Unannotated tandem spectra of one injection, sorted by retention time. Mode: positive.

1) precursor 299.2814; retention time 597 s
mz 123.0780 abund 8, mz 133.9253 abund 8, mz 156.0675 abund 7, mz 161.0938 abund 7, mz 199.0708 abund 8, mz 212.8575 abund 7, mz 223.0652 abund 6, mz 239.0920 abund 10, mz 240.2265 abund 7, mz 249.8696 abund 7,
mz 268.9708 abund 7, mz 282.2785 abund 100, mz 283.0283 abund 9, mz 283.2736 abund 12

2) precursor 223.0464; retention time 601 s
mz 123.0785 abund 14, mz 137.0456 abund 13, mz 151.0291 abund 17, mz 151.9860 abund 12, mz 165.0194 abund 16, mz 169.0311 abund 20, mz 172.9826 abund 15, mz 189.0166 abund 15, mz 189.1254 abund 15, mz 190.9997 abund 39,
mz 204.0107 abund 14, mz 207.0312 abund 39, mz 208.0312 abund 18, mz 209.0123 abund 100

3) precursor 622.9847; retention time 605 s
mz 289.9442 abund 6, mz 331.9535 abund 14, mz 351.9589 abund 6, mz 393.9714 abund 22, mz 413.9796 abund 13, mz 415.9703 abund 9, mz 455.9852 abund 22, mz 457.9808 abund 6, mz 475.9936 abund 23, mz 477.9883 abund 33,
mz 478.9854 abund 5, mz 540.0046 abund 100, mz 541.0121 abund 11, mz 558.0167 abund 35

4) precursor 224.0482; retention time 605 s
mz 97.0701 abund 12, mz 107.1384 abund 13, mz 118.9992 abund 19, mz 169.0404 abund 16, mz 181.9402 abund 12, mz 191.0016 abund 87, mz 192.0021 abund 13, mz 193.9645 abund 13, mz 207.0313 abund 100, mz 208.0334 abund 27,
mz 209.0127 abund 98, mz 210.0139 abund 17, mz 211.0054 abund 17, mz 214.9868 abund 16

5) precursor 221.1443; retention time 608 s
mz 107.0830 abund 34, mz 117.0682 abund 41, mz 119.0850 abund 30, mz 132.0430 abund 32, mz 144.0737 abund 40, mz 149.1101 abund 57, mz 151.0237 abund 28, mz 162.0093 abund 31, mz 169.0319 abund 34, mz 177.1212 abund 29,
mz 191.0009 abund 84, mz 201.9524 abund 38, mz 207.0354 abund 70, mz 209.0111 abund 100

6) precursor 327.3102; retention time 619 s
mz 99.0809 abund 7, mz 110.1041 abund 8, mz 123.0829 abund 8, mz 149.0638 abund 11, mz 165.0903 abund 7, mz 167.1074 abund 7, mz 168.1374 abund 6, mz 186.2182 abund 29, mz 194.0390 abund 8, mz 238.0704 abund 7,
mz 310.2738 abund 7, mz 310.3095 abund 100, mz 311.3157 abund 31, mz 311.3516 abund 6

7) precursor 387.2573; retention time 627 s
mz 132.0911 abund 5, mz 175.0141 abund 80, mz 176.0125 abund 5, mz 181.0257 abund 8, mz 193.0294 abund 9, mz 225.0428 abund 7, mz 227.0464 abund 5, mz 231.0791 abund 12, mz 233.0569 abund 5, mz 254.2389 abund 5,
mz 275.0701 abund 18, mz 276.0674 abund 8, mz 331.1308 abund 100, mz 332.1334 abund 16

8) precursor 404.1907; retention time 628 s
mz 171.0120 abund 2, mz 175.0155 abund 43, mz 176.0180 abund 3, mz 181.0257 abund 3, mz 193.0255 abund 9, mz 227.0426 abund 4, mz 231.0759 abund 13, mz 275.0650 abund 15, mz 276.0700 abund 4, mz 331.1299 abund 100,
mz 332.1308 abund 12, mz 333.1315 abund 2, mz 387.1960 abund 11, mz 388.2098 abund 3

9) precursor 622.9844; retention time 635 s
mz 289.9416 abund 7, mz 331.9528 abund 16, mz 351.9614 abund 7, mz 393.9713 abund 19, mz 413.9762 abund 16, mz 415.9709 abund 12, mz 437.1909 abund 9, mz 455.9861 abund 16, mz 457.9851 abund 7, mz 475.9912 abund 24,
mz 477.9880 abund 47, mz 540.0046 abund 100, mz 541.0081 abund 16, mz 558.0160 abund 33

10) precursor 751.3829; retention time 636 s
mz 240.9607 abund 2, mz 335.2114 abund 2, mz 415.2099 abund 3, mz 437.1912 abund 100, mz 438.1949 abund 20, mz 439.1967 abund 4, mz 659.2742 abund 2, mz 749.2627 abund 11

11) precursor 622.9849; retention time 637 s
mz 269.9373 abund 6, mz 331.9528 abund 14, mz 351.9604 abund 8, mz 373.9645 abund 9, mz 393.9688 abund 23, mz 413.9731 abund 14, mz 415.9697 abund 16, mz 455.9894 abund 20, mz 457.9826 abund 8, mz 475.9900 abund 25,
mz 477.9879 abund 39, mz 540.0085 abund 100, mz 541.0054 abund 8, mz 558.0173 abund 29

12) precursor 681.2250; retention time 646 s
mz 136.0354 abund 18, mz 259.1294 abund 39, mz 267.1182 abund 31, mz 322.2616 abund 17, mz 344.2010 abund 22, mz 393.2018 abund 21, mz 437.1981 abund 100, mz 438.1975 abund 58, mz 439.1937 abund 27, mz 451.2188 abund 27,
mz 453.2086 abund 17, mz 591.2838 abund 43, mz 592.2861 abund 20, mz 635.2651 abund 27

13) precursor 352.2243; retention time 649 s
mz 95.0848 abund 12, mz 109.1016 abund 15, mz 121.0990 abund 8, mz 124.0057 abund 52, mz 125.0054 abund 8, mz 168.0962 abund 10, mz 229.0039 abund 7, mz 238.2569 abund 10, mz 252.2686 abund 51, mz 261.1916 abund 9,
mz 308.1299 abund 8, mz 334.2406 abund 100, mz 335.2368 abund 24, mz 336.2399 abund 7

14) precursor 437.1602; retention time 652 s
mz 109.1000 abund 62, mz 161.1294 abund 35, mz 168.0712 abund 32, mz 175.1017 abund 34, mz 182.0513 abund 40, mz 182.1429 abund 34, mz 222.1419 abund 41, mz 250.1106 abund 100, mz 294.0723 abund 38, mz 303.1230 abund 35,
mz 310.0510 abund 33, mz 348.1611 abund 35, mz 390.1678 abund 46, mz 391.1835 abund 52

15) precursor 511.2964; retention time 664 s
mz 99.0779 abund 21, mz 173.0972 abund 20, mz 183.1748 abund 19, mz 203.0133 abund 20, mz 226.0658 abund 100, mz 251.1566 abund 26, mz 267.0952 abund 32, mz 296.1899 abund 19, mz 353.2391 abund 20, mz 371.2832 abund 19,
mz 376.1066 abund 19, mz 430.3247 abund 23, mz 477.3028 abund 22, mz 494.3210 abund 34

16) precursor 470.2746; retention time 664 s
mz 95.0847 abund 22, mz 119.0857 abund 25, mz 151.1107 abund 34, mz 207.1736 abund 29, mz 225.0109 abund 22, mz 227.0846 abund 33, mz 244.0396 abund 22, mz 246.1180 abund 27, mz 271.0639 abund 23, mz 273.1548 abund 29,
mz 293.1378 abund 27, mz 410.8995 abund 23, mz 416.1716 abund 26, mz 452.2950 abund 100

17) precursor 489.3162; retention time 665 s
mz 126.0541 abund 26, mz 136.0627 abund 5, mz 137.0427 abund 5, mz 138.0548 abund 100, mz 139.0515 abund 8, mz 144.0648 abund 18, mz 168.0648 abund 5, mz 169.0647 abund 6, mz 203.1003 abund 7, mz 233.2292 abund 5,
mz 268.2600 abund 20, mz 286.2741 abund 6, mz 444.3506 abund 8, mz 446.3473 abund 10

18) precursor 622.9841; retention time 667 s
mz 269.9329 abund 9, mz 291.9367 abund 9, mz 329.9567 abund 9, mz 331.9533 abund 12, mz 351.9575 abund 14, mz 393.9667 abund 21, mz 413.9732 abund 23, mz 415.9687 abund 12, mz 455.9879 abund 20, mz 475.9928 abund 26,
mz 477.9897 abund 46, mz 540.0056 abund 100, mz 541.0072 abund 15, mz 558.0146 abund 42

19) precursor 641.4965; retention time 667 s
mz 128.0708 abund 10, mz 129.1021 abund 50, mz 130.0860 abund 24, mz 145.0987 abund 8, mz 147.1122 abund 23, mz 173.0909 abund 5, mz 320.2908 abund 7, mz 347.3047 abund 10, mz 365.3116 abund 16, mz 366.3073 abund 9,
mz 367.2946 abund 16, mz 383.3249 abund 100, mz 384.3283 abund 29, mz 401.3367 abund 18

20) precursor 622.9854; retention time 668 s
mz 289.9408 abund 6, mz 291.9374 abund 6, mz 331.9528 abund 8, mz 351.9595 abund 14, mz 393.9716 abund 13, mz 413.9766 abund 15, mz 416.9550 abund 6, mz 455.9857 abund 19, mz 457.9844 abund 7, mz 475.9919 abund 18,
mz 477.9881 abund 34, mz 540.0058 abund 100, mz 541.0073 abund 13, mz 558.0149 abund 24

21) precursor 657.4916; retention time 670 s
mz 100.0766 abund 25, mz 128.0697 abund 92, mz 129.0778 abund 8, mz 131.0813 abund 52, mz 145.0985 abund 58, mz 163.1064 abund 22, mz 237.2192 abund 11, mz 364.2843 abund 39, mz 367.2939 abund 31, mz 381.3090 abund 100,
mz 382.3108 abund 22, mz 395.3258 abund 12, mz 399.3226 abund 85, mz 400.3307 abund 12

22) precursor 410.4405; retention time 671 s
mz 139.0349 abund 40, mz 145.0966 abund 42, mz 157.0447 abund 66, mz 171.0088 abund 100, mz 174.9675 abund 40, mz 175.0714 abund 43, mz 186.2200 abund 57, mz 224.1259 abund 56, mz 227.0562 abund 39, mz 235.1581 abund 45,
mz 265.1518 abund 47, mz 373.1634 abund 40, mz 377.2765 abund 43, mz 407.2942 abund 40

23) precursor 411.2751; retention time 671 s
mz 110.0725 abund 58, mz 151.1142 abund 60, mz 155.0203 abund 87, mz 158.9757 abund 56, mz 174.9749 abund 80, mz 175.1470 abund 57, mz 186.2163 abund 100, mz 189.1631 abund 65, mz 208.0200 abund 63, mz 266.1332 abund 77,
mz 267.1403 abund 58, mz 270.3152 abund 58, mz 351.2871 abund 69, mz 409.2918 abund 64

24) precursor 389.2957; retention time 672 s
mz 137.0962 abund 8, mz 161.1347 abund 13, mz 167.0582 abund 18, mz 175.1343 abund 8, mz 223.0626 abund 36, mz 225.0432 abund 100, mz 226.0451 abund 20, mz 227.0177 abund 12, mz 227.0439 abund 10, mz 281.0481 abund 13,
mz 283.0303 abund 9, mz 299.0604 abund 34, mz 301.0613 abund 13, mz 317.2812 abund 14

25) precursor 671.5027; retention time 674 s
mz 128.0707 abund 95, mz 131.0812 abund 64, mz 145.0956 abund 12, mz 146.0822 abund 22, mz 163.1082 abund 10, mz 381.3097 abund 70, mz 382.3091 abund 15, mz 395.3255 abund 100, mz 396.3283 abund 27, mz 399.3256 abund 12,
mz 413.3351 abund 45, mz 414.3439 abund 12, mz 431.3483 abund 15, mz 653.5447 abund 10

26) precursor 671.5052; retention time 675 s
mz 128.0696 abund 100, mz 131.0809 abund 66, mz 145.0981 abund 18, mz 233.2282 abund 9, mz 308.2925 abund 11, mz 378.3017 abund 11, mz 381.3102 abund 69, mz 382.3145 abund 16, mz 395.3261 abund 83, mz 396.3260 abund 26,
mz 399.3237 abund 13, mz 413.3347 abund 49, mz 414.3387 abund 14, mz 653.5480 abund 9

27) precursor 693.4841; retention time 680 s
mz 139.0816 abund 10, mz 167.0765 abund 25, mz 182.1354 abund 9, mz 279.1985 abund 9, mz 305.0708 abund 9, mz 379.1945 abund 10, mz 409.2939 abund 11, mz 421.2948 abund 16, mz 435.3199 abund 100, mz 436.3257 abund 31,
mz 549.4474 abund 47, mz 550.4546 abund 11, mz 552.4560 abund 9, mz 662.5241 abund 10

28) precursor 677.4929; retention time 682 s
mz 128.0745 abund 17, mz 131.0823 abund 19, mz 151.0851 abund 100, mz 153.0620 abund 20, mz 401.2810 abund 32, mz 402.2751 abund 19, mz 419.3178 abund 66, mz 420.3163 abund 26, mz 547.4315 abund 38, mz 549.4478 abund 50,
mz 550.4839 abund 24, mz 659.4999 abund 36, mz 660.4954 abund 35, mz 675.5287 abund 22

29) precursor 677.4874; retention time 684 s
mz 151.0812 abund 69, mz 153.0644 abund 100, mz 401.2800 abund 36, mz 402.2773 abund 44, mz 419.2885 abund 65, mz 419.3318 abund 48, mz 420.3295 abund 23, mz 421.3160 abund 26, mz 422.3044 abund 22, mz 547.4382 abund 46,
mz 549.4431 abund 36, mz 659.4935 abund 45, mz 660.4944 abund 29, mz 674.5845 abund 27

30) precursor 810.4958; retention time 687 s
mz 133.0864 abund 100, mz 165.0906 abund 16, mz 175.0977 abund 19, mz 177.1113 abund 58, mz 191.1092 abund 18, mz 209.1209 abund 15, mz 221.1374 abund 32, mz 247.2038 abund 87, mz 255.1589 abund 15, mz 291.2321 abund 90,
mz 335.2573 abund 18, mz 793.5317 abund 29, mz 794.5317 abund 21, mz 808.6009 abund 15

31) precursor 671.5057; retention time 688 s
mz 128.0704 abund 81, mz 145.0972 abund 85, mz 163.1067 abund 13, mz 189.0870 abund 9, mz 349.3210 abund 9, mz 350.3045 abund 11, mz 377.3142 abund 11, mz 378.3017 abund 27, mz 379.3031 abund 8, mz 395.3260 abund 100,
mz 396.3284 abund 26, mz 413.3363 abund 72, mz 414.3424 abund 18, mz 431.3472 abund 10

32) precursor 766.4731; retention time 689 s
mz 133.0843 abund 87, mz 147.0787 abund 16, mz 165.0890 abund 19, mz 177.1140 abund 38, mz 191.1045 abund 14, mz 209.1177 abund 18, mz 247.2029 abund 45, mz 248.2093 abund 14, mz 291.2299 abund 100, mz 292.2350 abund 36,
mz 335.2547 abund 17, mz 452.3175 abund 14, mz 749.4933 abund 15, mz 750.4996 abund 17

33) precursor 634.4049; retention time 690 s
mz 121.0648 abund 31, mz 133.0850 abund 70, mz 147.0798 abund 21, mz 165.0893 abund 41, mz 177.1130 abund 27, mz 209.1194 abund 18, mz 247.2054 abund 100, mz 248.2071 abund 24, mz 291.2301 abund 98, mz 292.2353 abund 18,
mz 335.2519 abund 14, mz 491.2823 abund 17, mz 617.4318 abund 24, mz 618.4237 abund 15

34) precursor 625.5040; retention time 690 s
mz 115.0861 abund 7, mz 129.1023 abund 7, mz 130.0862 abund 5, mz 131.0816 abund 12, mz 351.2997 abund 6, mz 352.2862 abund 5, mz 367.2925 abund 5, mz 383.3244 abund 17, mz 401.3380 abund 5, mz 477.9901 abund 6,
mz 540.0052 abund 14, mz 558.0177 abund 5, mz 622.0281 abund 100, mz 623.0286 abund 36

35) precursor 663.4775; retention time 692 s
mz 137.0681 abund 100, mz 153.0643 abund 43, mz 387.3098 abund 18, mz 388.2850 abund 18, mz 389.2757 abund 45, mz 405.3090 abund 62, mz 406.3115 abund 30, mz 407.2875 abund 42, mz 535.4291 abund 36, mz 549.4505 abund 65,
mz 550.4537 abund 27, mz 647.4965 abund 34, mz 648.5049 abund 12, mz 661.5467 abund 38

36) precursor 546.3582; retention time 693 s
mz 121.0661 abund 37, mz 133.0872 abund 55, mz 147.0797 abund 18, mz 163.1087 abund 12, mz 165.0896 abund 26, mz 177.1106 abund 18, mz 209.1172 abund 36, mz 247.2047 abund 100, mz 248.2054 abund 31, mz 253.1490 abund 12,
mz 291.2324 abund 88, mz 292.2324 abund 26, mz 403.2317 abund 19, mz 529.3692 abund 17

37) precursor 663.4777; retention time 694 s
mz 137.0694 abund 32, mz 151.0841 abund 14, mz 153.0609 abund 19, mz 388.2858 abund 5, mz 389.2757 abund 9, mz 405.3040 abund 20, mz 407.2878 abund 21, mz 533.4548 abund 14, mz 535.4323 abund 13, mz 549.4483 abund 17,
mz 550.4514 abund 5, mz 647.5009 abund 14, mz 648.4921 abund 6, mz 661.5482 abund 100

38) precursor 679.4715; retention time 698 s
mz 133.0945 abund 6, mz 153.0627 abund 100, mz 154.0648 abund 7, mz 171.0684 abund 5, mz 403.2884 abund 37, mz 404.2957 abund 19, mz 421.3036 abund 58, mz 422.3157 abund 12, mz 549.4491 abund 72, mz 550.4572 abund 15,
mz 661.5089 abund 64, mz 662.5122 abund 28, mz 663.5134 abund 9, mz 677.5406 abund 14

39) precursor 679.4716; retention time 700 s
mz 153.0629 abund 100, mz 403.2909 abund 66, mz 404.2933 abund 15, mz 421.3025 abund 63, mz 422.3050 abund 19, mz 495.2657 abund 4, mz 549.4481 abund 52, mz 550.4518 abund 23, mz 591.2729 abund 4, mz 607.3868 abund 5,
mz 661.5103 abund 57, mz 662.5183 abund 24, mz 663.5127 abund 5, mz 677.5327 abund 10

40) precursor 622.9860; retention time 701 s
mz 331.9546 abund 15, mz 351.9569 abund 8, mz 354.9465 abund 8, mz 393.9686 abund 21, mz 413.9767 abund 13, mz 415.9695 abund 10, mz 455.9846 abund 23, mz 457.9798 abund 8, mz 475.9981 abund 17, mz 477.9871 abund 49,
mz 540.0051 abund 100, mz 541.0049 abund 11, mz 558.0143 abund 35, mz 559.0164 abund 6

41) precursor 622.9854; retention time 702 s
mz 247.9301 abund 6, mz 291.9395 abund 6, mz 331.9518 abund 19, mz 351.9576 abund 10, mz 393.9713 abund 25, mz 413.9778 abund 8, mz 415.9707 abund 17, mz 455.9908 abund 14, mz 475.9931 abund 23, mz 477.9854 abund 49,
mz 540.0074 abund 100, mz 541.0099 abund 13, mz 558.0136 abund 34, mz 559.0193 abund 7

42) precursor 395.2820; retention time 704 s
mz 131.0337 abund 44, mz 151.1480 abund 39, mz 169.1224 abund 41, mz 173.1142 abund 41, mz 193.0855 abund 43, mz 229.0633 abund 46, mz 232.1625 abund 38, mz 255.1787 abund 38, mz 282.2756 abund 47, mz 291.1612 abund 67,
mz 292.1698 abund 59, mz 301.0280 abund 41, mz 336.2325 abund 100, mz 375.2922 abund 83

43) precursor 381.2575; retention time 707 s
mz 96.0411 abund 11, mz 180.1066 abund 23, mz 225.1625 abund 13, mz 234.1108 abund 67, mz 236.1254 abund 13, mz 240.0869 abund 12, mz 251.0430 abund 22, mz 252.0479 abund 16, mz 265.1570 abund 18, mz 279.1732 abund 38,
mz 291.1698 abund 100, mz 292.1766 abund 13, mz 336.2248 abund 95, mz 337.2343 abund 17

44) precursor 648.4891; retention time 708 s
mz 131.0809 abund 7, mz 137.0677 abund 100, mz 358.2142 abund 4, mz 387.3000 abund 7, mz 388.2721 abund 6, mz 395.2662 abund 4, mz 405.3044 abund 13, mz 406.3164 abund 6, mz 533.4542 abund 18, mz 534.4484 abund 12,
mz 629.5272 abund 11, mz 630.5109 abund 14, mz 631.5008 abund 4, mz 645.5282 abund 6

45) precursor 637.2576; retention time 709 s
mz 147.1146 abund 9, mz 163.0141 abund 5, mz 239.0468 abund 9, mz 295.1097 abund 4, mz 337.0215 abund 49, mz 338.0278 abund 6, mz 393.0876 abund 37, mz 394.0867 abund 9, mz 469.1137 abund 14, mz 525.1792 abund 45,
mz 526.1876 abund 12, mz 581.2422 abund 100, mz 582.2468 abund 33, mz 583.2490 abund 8

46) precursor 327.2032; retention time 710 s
mz 109.1008 abund 41, mz 135.1140 abund 29, mz 163.1061 abund 31, mz 185.0667 abund 100, mz 185.0936 abund 29, mz 189.1277 abund 30, mz 202.1199 abund 30, mz 214.1043 abund 35, mz 236.1309 abund 31, mz 268.1602 abund 29,
mz 280.1446 abund 87, mz 309.0762 abund 41, mz 309.2680 abund 34, mz 325.2144 abund 55

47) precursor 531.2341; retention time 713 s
mz 103.0513 abund 12, mz 111.0490 abund 12, mz 111.1159 abund 13, mz 119.0856 abund 100, mz 121.0605 abund 11, mz 124.0468 abund 11, mz 133.0603 abund 14, mz 210.9961 abund 13, mz 211.0904 abund 12, mz 263.1243 abund 19,
mz 264.1258 abund 14, mz 307.2301 abund 12, mz 317.2710 abund 11, mz 529.3530 abund 23

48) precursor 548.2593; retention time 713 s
mz 107.0825 abund 5, mz 119.0856 abund 100, mz 120.0888 abund 16, mz 133.0645 abund 12, mz 135.0803 abund 7, mz 142.0410 abund 4, mz 157.0986 abund 3, mz 177.0909 abund 6, mz 181.1018 abund 4, mz 187.1157 abund 3,
mz 263.1258 abund 25, mz 264.1303 abund 7, mz 411.2045 abund 3, mz 433.2892 abund 3

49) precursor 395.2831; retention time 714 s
mz 114.1355 abund 31, mz 123.0781 abund 40, mz 139.0745 abund 32, mz 180.1002 abund 37, mz 195.1219 abund 37, mz 248.1618 abund 38, mz 263.1777 abund 31, mz 291.1749 abund 100, mz 309.1769 abund 41, mz 336.2206 abund 80,
mz 349.2132 abund 43, mz 393.1880 abund 37, mz 393.2185 abund 42, mz 393.2917 abund 44

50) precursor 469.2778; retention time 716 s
mz 109.1009 abund 20, mz 239.0678 abund 13, mz 243.0762 abund 11, mz 257.1031 abund 11, mz 267.1217 abund 11, mz 268.1106 abund 13, mz 279.1177 abund 11, mz 325.2040 abund 23, mz 441.2806 abund 11, mz 457.2908 abund 12,
mz 466.4700 abund 14, mz 466.5353 abund 100, mz 467.1921 abund 10, mz 467.5366 abund 64

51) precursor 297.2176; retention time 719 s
mz 106.0754 abund 8, mz 111.0827 abund 6, mz 133.1113 abund 8, mz 136.0794 abund 6, mz 169.1198 abund 8, mz 196.0726 abund 7, mz 222.1699 abund 8, mz 229.1407 abund 6, mz 240.2055 abund 6, mz 252.1199 abund 7,
mz 253.1598 abund 6, mz 265.1650 abund 6, mz 280.2695 abund 7, mz 295.2626 abund 100

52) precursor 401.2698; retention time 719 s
mz 101.0583 abund 5, mz 121.1006 abund 5, mz 133.0597 abund 24, mz 135.1138 abund 5, mz 149.1307 abund 9, mz 163.1170 abund 5, mz 182.0480 abund 13, mz 183.0946 abund 5, mz 191.1754 abund 5, mz 237.1088 abund 5,
mz 334.1896 abund 5, mz 336.1765 abund 5, mz 343.2206 abund 7, mz 399.3061 abund 100

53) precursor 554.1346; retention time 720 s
mz 223.0632 abund 88, mz 224.0623 abund 19, mz 225.0428 abund 84, mz 226.0426 abund 15, mz 281.0499 abund 17, mz 285.0087 abund 55, mz 286.0084 abund 17, mz 299.0609 abund 92, mz 300.0611 abund 27, mz 303.0176 abund 19,
mz 355.0682 abund 100, mz 356.0717 abund 36, mz 357.0643 abund 17, mz 371.1013 abund 14

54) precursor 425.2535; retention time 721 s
mz 107.0890 abund 29, mz 125.1049 abund 25, mz 137.0175 abund 24, mz 149.0201 abund 24, mz 155.0171 abund 24, mz 155.0457 abund 30, mz 171.0097 abund 32, mz 298.1632 abund 39, mz 309.2355 abund 24, mz 315.1144 abund 26,
mz 334.2803 abund 24, mz 337.2099 abund 22, mz 382.2367 abund 34, mz 423.2782 abund 100

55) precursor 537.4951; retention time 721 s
mz 223.0613 abund 3, mz 225.0471 abund 2, mz 254.2460 abund 3, mz 281.2935 abund 20, mz 282.2782 abund 100, mz 283.2811 abund 22, mz 284.2801 abund 2, mz 285.0122 abund 5, mz 299.0627 abund 8, mz 299.3066 abund 20,
mz 300.3094 abund 6, mz 310.3058 abund 4, mz 355.0669 abund 6, mz 356.0685 abund 3

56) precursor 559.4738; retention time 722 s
mz 223.0613 abund 82, mz 225.0530 abund 77, mz 226.0434 abund 39, mz 227.0395 abund 72, mz 285.0065 abund 45, mz 287.0047 abund 66, mz 299.0620 abund 42, mz 300.0597 abund 48, mz 301.0577 abund 100, mz 302.0588 abund 37,
mz 355.0695 abund 37, mz 356.0702 abund 67, mz 357.0665 abund 94, mz 358.0682 abund 48

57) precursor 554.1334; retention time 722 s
mz 223.0635 abund 90, mz 224.0632 abund 22, mz 225.0420 abund 85, mz 226.0422 abund 16, mz 266.9984 abund 17, mz 281.0490 abund 17, mz 285.0086 abund 67, mz 299.0609 abund 98, mz 300.0600 abund 31, mz 303.0203 abund 18,
mz 355.0685 abund 100, mz 356.0691 abund 34, mz 357.0658 abund 18, mz 371.1013 abund 13

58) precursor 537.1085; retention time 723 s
mz 223.0660 abund 3, mz 281.2939 abund 11, mz 282.2781 abund 100, mz 283.2817 abund 20, mz 285.0100 abund 2, mz 299.3047 abund 17, mz 300.3112 abund 2, mz 310.3107 abund 6, mz 355.0693 abund 3, mz 461.2781 abund 2

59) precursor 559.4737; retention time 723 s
mz 225.0449 abund 68, mz 226.0496 abund 30, mz 227.0432 abund 37, mz 268.9958 abund 26, mz 285.0088 abund 55, mz 287.0048 abund 59, mz 288.0048 abund 25, mz 299.0652 abund 69, mz 300.0577 abund 53, mz 301.0620 abund 100,
mz 355.0718 abund 26, mz 356.0642 abund 42, mz 357.0695 abund 57, mz 358.0634 abund 49

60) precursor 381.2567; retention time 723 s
mz 112.0748 abund 26, mz 126.0900 abund 25, mz 178.0931 abund 18, mz 182.1169 abund 19, mz 193.0841 abund 13, mz 206.1198 abund 14, mz 234.1118 abund 63, mz 236.1253 abund 23, mz 263.1716 abund 20, mz 279.1681 abund 42,
mz 291.1691 abund 68, mz 292.1706 abund 12, mz 322.2098 abund 13, mz 336.2259 abund 100

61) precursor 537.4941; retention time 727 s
mz 254.2481 abund 4, mz 281.2941 abund 15, mz 282.2782 abund 100, mz 283.2818 abund 21, mz 299.3043 abund 14, mz 300.3069 abund 4, mz 310.3105 abund 3

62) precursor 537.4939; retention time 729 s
mz 254.2479 abund 4, mz 281.2931 abund 12, mz 282.2780 abund 100, mz 283.2820 abund 21, mz 299.3038 abund 15, mz 300.3091 abund 3, mz 310.3091 abund 4

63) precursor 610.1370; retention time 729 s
mz 167.0545 abund 26, mz 239.0937 abund 66, mz 240.0937 abund 19, mz 266.9962 abund 14, mz 281.0504 abund 12, mz 285.0079 abund 36, mz 286.0084 abund 12, mz 299.0616 abund 42, mz 355.0678 abund 100, mz 356.0706 abund 47,
mz 357.0650 abund 17, mz 400.9758 abund 12, mz 415.0356 abund 12, mz 418.9967 abund 18

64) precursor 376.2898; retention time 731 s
mz 97.0630 abund 13, mz 99.0278 abund 9, mz 154.0976 abund 9, mz 205.0821 abund 9, mz 234.1031 abund 10, mz 273.2073 abund 10, mz 274.1109 abund 9, mz 290.2545 abund 10, mz 302.0931 abund 10, mz 317.2005 abund 12,
mz 320.1221 abund 10, mz 348.3379 abund 10, mz 358.2407 abund 9, mz 374.3015 abund 100

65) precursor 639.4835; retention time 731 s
mz 113.0702 abund 5, mz 114.0570 abund 5, mz 115.0862 abund 7, mz 131.0813 abund 100, mz 132.0873 abund 9, mz 157.0572 abund 13, mz 363.3018 abund 10, mz 364.3069 abund 7, mz 365.3088 abund 6, mz 367.3046 abund 6,
mz 381.3096 abund 74, mz 382.3132 abund 21, mz 399.3165 abund 23, mz 400.3267 abund 6

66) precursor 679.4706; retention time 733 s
mz 153.0644 abund 100, mz 403.2893 abund 77, mz 404.2995 abund 36, mz 421.3046 abund 65, mz 422.3055 abund 32, mz 436.2169 abund 18, mz 549.4471 abund 80, mz 550.4674 abund 18, mz 551.3137 abund 19, mz 552.3227 abund 23,
mz 661.5137 abund 92, mz 662.5081 abund 26, mz 677.4199 abund 65, mz 677.4737 abund 60

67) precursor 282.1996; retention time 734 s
mz 108.0915 abund 6, mz 134.0957 abund 100, mz 135.0913 abund 8, mz 149.0239 abund 27, mz 150.0197 abund 9, mz 151.1078 abund 6, mz 159.1173 abund 7, mz 171.0810 abund 5, mz 179.1051 abund 5, mz 199.1559 abund 7,
mz 210.1243 abund 8, mz 211.1347 abund 14, mz 212.1353 abund 6, mz 234.2027 abund 6

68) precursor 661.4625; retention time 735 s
mz 131.0803 abund 12, mz 132.0633 abund 4, mz 153.0620 abund 3, mz 381.3114 abund 6, mz 382.3134 abund 3, mz 383.3137 abund 3, mz 399.3214 abund 2, mz 400.3232 abund 4, mz 403.2920 abund 100, mz 404.2930 abund 23,
mz 405.2998 abund 4, mz 421.3036 abund 3, mz 658.5488 abund 3, mz 659.3260 abund 9

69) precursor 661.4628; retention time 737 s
mz 131.0797 abund 13, mz 153.0632 abund 3, mz 175.0740 abund 2, mz 381.3073 abund 5, mz 382.3132 abund 9, mz 399.3221 abund 2, mz 400.3195 abund 5, mz 403.2916 abund 100, mz 404.2955 abund 20, mz 405.3008 abund 3,
mz 421.2962 abund 5, mz 645.5152 abund 2, mz 658.5493 abund 4, mz 659.4570 abund 2

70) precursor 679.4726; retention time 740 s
mz 131.0105 abund 18, mz 153.0601 abund 90, mz 181.0782 abund 20, mz 403.2837 abund 35, mz 404.2953 abund 28, mz 421.3013 abund 73, mz 495.2662 abund 23, mz 549.4517 abund 32, mz 551.3281 abund 26, mz 559.5129 abund 28,
mz 661.5024 abund 85, mz 662.5048 abund 24, mz 677.4116 abund 26, mz 677.4817 abund 100

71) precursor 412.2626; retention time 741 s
mz 195.1155 abund 9, mz 223.0887 abund 9, mz 231.1018 abund 5, mz 235.2011 abund 6, mz 263.1467 abund 5, mz 310.9709 abund 4, mz 337.1659 abund 6, mz 341.1074 abund 5, mz 341.1639 abund 5, mz 365.1158 abund 8,
mz 365.2044 abund 6, mz 376.3170 abund 100, mz 377.3232 abund 31, mz 410.4438 abund 5

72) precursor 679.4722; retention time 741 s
mz 153.0615 abund 69, mz 281.2040 abund 16, mz 403.2920 abund 30, mz 421.3000 abund 50, mz 495.2583 abund 20, mz 549.4520 abund 47, mz 551.3310 abund 24, mz 552.3448 abund 12, mz 559.5092 abund 34, mz 560.5257 abund 23,
mz 661.5129 abund 33, mz 662.5105 abund 31, mz 677.4830 abund 100, mz 679.4674 abund 26

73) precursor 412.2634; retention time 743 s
mz 109.1005 abund 9, mz 137.1325 abund 10, mz 156.0101 abund 8, mz 181.0804 abund 11, mz 197.0715 abund 10, mz 265.1386 abund 8, mz 282.1373 abund 7, mz 336.2106 abund 7, mz 376.3197 abund 100, mz 377.3238 abund 19,
mz 394.2035 abund 9, mz 410.2078 abund 11, mz 410.2831 abund 8, mz 410.3698 abund 8

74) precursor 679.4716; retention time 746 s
mz 153.0605 abund 100, mz 399.2795 abund 40, mz 403.2856 abund 54, mz 421.3033 abund 68, mz 549.4410 abund 55, mz 550.4552 abund 39, mz 551.3226 abund 37, mz 559.5198 abund 56, mz 661.5078 abund 50, mz 662.5175 abund 31,
mz 677.4200 abund 50, mz 677.4753 abund 69, mz 677.5431 abund 27, mz 679.4670 abund 44

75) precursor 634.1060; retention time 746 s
mz 223.0620 abund 58, mz 225.0423 abund 30, mz 225.0588 abund 42, mz 285.0107 abund 27, mz 287.0070 abund 61, mz 299.0642 abund 40, mz 300.0667 abund 31, mz 301.0570 abund 55, mz 302.0594 abund 34, mz 355.0690 abund 48,
mz 356.0682 abund 67, mz 357.0688 abund 100, mz 358.0685 abund 82, mz 361.0275 abund 27

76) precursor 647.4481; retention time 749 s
mz 111.0463 abund 5, mz 158.9751 abund 6, mz 174.9711 abund 8, mz 181.0819 abund 13, mz 283.0264 abund 6, mz 314.2122 abund 7, mz 359.0650 abund 5, mz 389.2759 abund 100, mz 390.2800 abund 34, mz 407.2804 abund 7,
mz 587.5432 abund 11, mz 588.5416 abund 7, mz 593.3474 abund 6, mz 645.4886 abund 11

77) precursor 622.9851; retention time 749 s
mz 115.0851 abund 17, mz 131.0810 abund 40, mz 289.9420 abund 14, mz 331.9525 abund 21, mz 365.3146 abund 16, mz 367.2905 abund 23, mz 393.9692 abund 28, mz 413.9757 abund 23, mz 415.9694 abund 13, mz 455.9825 abund 26,
mz 475.9948 abund 21, mz 477.9918 abund 33, mz 540.0068 abund 100, mz 558.0186 abund 33

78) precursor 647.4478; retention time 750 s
mz 181.0849 abund 9, mz 237.1066 abund 7, mz 255.1207 abund 10, mz 293.1341 abund 8, mz 294.2091 abund 7, mz 323.1439 abund 6, mz 376.3252 abund 6, mz 389.2751 abund 100, mz 390.2864 abund 23, mz 407.2790 abund 7,
mz 534.4413 abund 6, mz 588.5514 abund 7, mz 644.5341 abund 7, mz 645.4695 abund 7

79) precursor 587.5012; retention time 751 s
mz 124.0775 abund 79, mz 173.0289 abund 52, mz 179.1037 abund 52, mz 197.0776 abund 53, mz 207.1036 abund 54, mz 208.0757 abund 55, mz 221.1183 abund 66, mz 253.1172 abund 51, mz 293.1424 abund 68, mz 301.3151 abund 62,
mz 401.2233 abund 75, mz 585.3983 abund 51, mz 585.5267 abund 79, mz 587.4973 abund 100

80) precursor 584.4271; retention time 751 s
mz 133.0872 abund 10, mz 195.0973 abund 9, mz 253.2715 abund 9, mz 254.2432 abund 10, mz 281.2953 abund 23, mz 282.2774 abund 100, mz 283.2809 abund 16, mz 297.1288 abund 9, mz 299.0709 abund 7, mz 299.3017 abund 29,
mz 438.2254 abund 11, mz 522.5936 abund 8, mz 537.5357 abund 13, mz 582.3802 abund 8

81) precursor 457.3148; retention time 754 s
mz 111.1165 abund 100, mz 114.0857 abund 87, mz 119.0864 abund 62, mz 123.0455 abund 69, mz 131.0386 abund 71, mz 146.0197 abund 72, mz 224.0983 abund 66, mz 288.1519 abund 61, mz 308.1382 abund 74, mz 331.1526 abund 65,
mz 379.2394 abund 61, mz 389.1946 abund 64, mz 411.2835 abund 64, mz 431.2821 abund 63

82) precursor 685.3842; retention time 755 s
mz 107.0850 abund 60, mz 151.0485 abund 56, mz 211.1017 abund 94, mz 217.0552 abund 74, mz 237.0850 abund 62, mz 303.1861 abund 61, mz 305.2009 abund 100, mz 358.2380 abund 77, mz 373.2814 abund 81, mz 497.2732 abund 73,
mz 552.3331 abund 95, mz 559.5198 abund 63, mz 626.1588 abund 59, mz 682.2709 abund 87

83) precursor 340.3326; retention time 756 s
mz 107.0918 abund 51, mz 116.1107 abund 47, mz 123.1254 abund 66, mz 137.0929 abund 48, mz 137.1443 abund 57, mz 234.1500 abund 51, mz 242.2447 abund 67, mz 248.2550 abund 50, mz 267.1328 abund 56, mz 280.1270 abund 69,
mz 293.1844 abund 62, mz 294.1621 abund 100, mz 327.2359 abund 62, mz 338.2138 abund 47

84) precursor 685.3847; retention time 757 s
mz 121.0977 abund 92, mz 123.0414 abund 74, mz 180.1076 abund 61, mz 181.0863 abund 61, mz 287.1864 abund 64, mz 297.1242 abund 55, mz 359.0271 abund 54, mz 365.3054 abund 63, mz 559.5057 abund 100, mz 560.5182 abund 65,
mz 615.4966 abund 67, mz 682.2693 abund 60, mz 683.4067 abund 57, mz 683.6135 abund 61

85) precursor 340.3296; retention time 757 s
mz 102.0910 abund 100, mz 109.1018 abund 67, mz 130.1209 abund 60, mz 139.1079 abund 46, mz 149.0069 abund 47, mz 165.1281 abund 62, mz 171.1352 abund 54, mz 194.1172 abund 68, mz 209.0811 abund 64, mz 224.0952 abund 56,
mz 237.2182 abund 64, mz 293.1799 abund 75, mz 307.2268 abund 48, mz 338.1593 abund 48

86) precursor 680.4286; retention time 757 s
mz 153.0620 abund 24, mz 421.2978 abund 8, mz 439.1989 abund 37, mz 495.2675 abund 100, mz 496.2682 abund 15, mz 497.2671 abund 9, mz 551.3257 abund 86, mz 552.3317 abund 40, mz 553.3413 abund 13, mz 607.3871 abund 73,
mz 608.3940 abund 28, mz 661.5199 abund 9, mz 663.4531 abund 38, mz 664.4548 abund 16

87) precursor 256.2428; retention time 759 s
mz 107.0511 abund 35, mz 121.0773 abund 23, mz 154.0842 abund 37, mz 155.0648 abund 38, mz 156.0788 abund 27, mz 157.0605 abund 26, mz 166.0590 abund 25, mz 210.1111 abund 100, mz 211.1171 abund 53, mz 211.1424 abund 29,
mz 212.1281 abund 86, mz 213.1362 abund 26, mz 225.1582 abund 25, mz 226.1437 abund 24

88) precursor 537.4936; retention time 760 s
mz 254.2479 abund 8, mz 281.2943 abund 15, mz 282.2779 abund 100, mz 283.2799 abund 21, mz 284.2836 abund 3, mz 299.3046 abund 21, mz 300.3074 abund 2, mz 310.3076 abund 7

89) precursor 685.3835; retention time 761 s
mz 121.1009 abund 83, mz 143.0842 abund 71, mz 223.0628 abund 57, mz 365.3245 abund 100, mz 394.3166 abund 71, mz 497.2713 abund 55, mz 551.3295 abund 70, mz 552.3344 abund 81, mz 553.3495 abund 92, mz 591.2747 abund 58,
mz 609.4050 abund 62, mz 665.4514 abund 60, mz 667.2776 abund 57, mz 683.3912 abund 64

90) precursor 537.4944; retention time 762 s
mz 254.2466 abund 11, mz 281.2968 abund 15, mz 282.2784 abund 100, mz 283.2805 abund 25, mz 284.2872 abund 3, mz 299.3064 abund 19, mz 300.3065 abund 4, mz 309.3270 abund 2, mz 310.3090 abund 7

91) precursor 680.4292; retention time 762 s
mz 153.0619 abund 11, mz 439.2044 abund 22, mz 440.2069 abund 12, mz 495.2646 abund 94, mz 496.2683 abund 44, mz 551.3310 abund 100, mz 552.3336 abund 42, mz 553.3436 abund 8, mz 607.3914 abund 79, mz 608.3916 abund 41,
mz 661.5238 abund 7, mz 663.4543 abund 51, mz 664.4540 abund 15, mz 677.4037 abund 8

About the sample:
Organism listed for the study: Colostethus panamansis
Acquired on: maXis
Study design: Bacterial isolates cultured from the skin of Panamanian rocket frogs were extracted and profiled by LC-MS/MS to map metabolites onto a 3D frog model. Isolates come from dorsal and ventral body regions of four frogs. Controls include an R2A medium blank and pure compounds.
Sample: medium: R2A broth; setting: dorsal skin; extract: ethyl acetate
Data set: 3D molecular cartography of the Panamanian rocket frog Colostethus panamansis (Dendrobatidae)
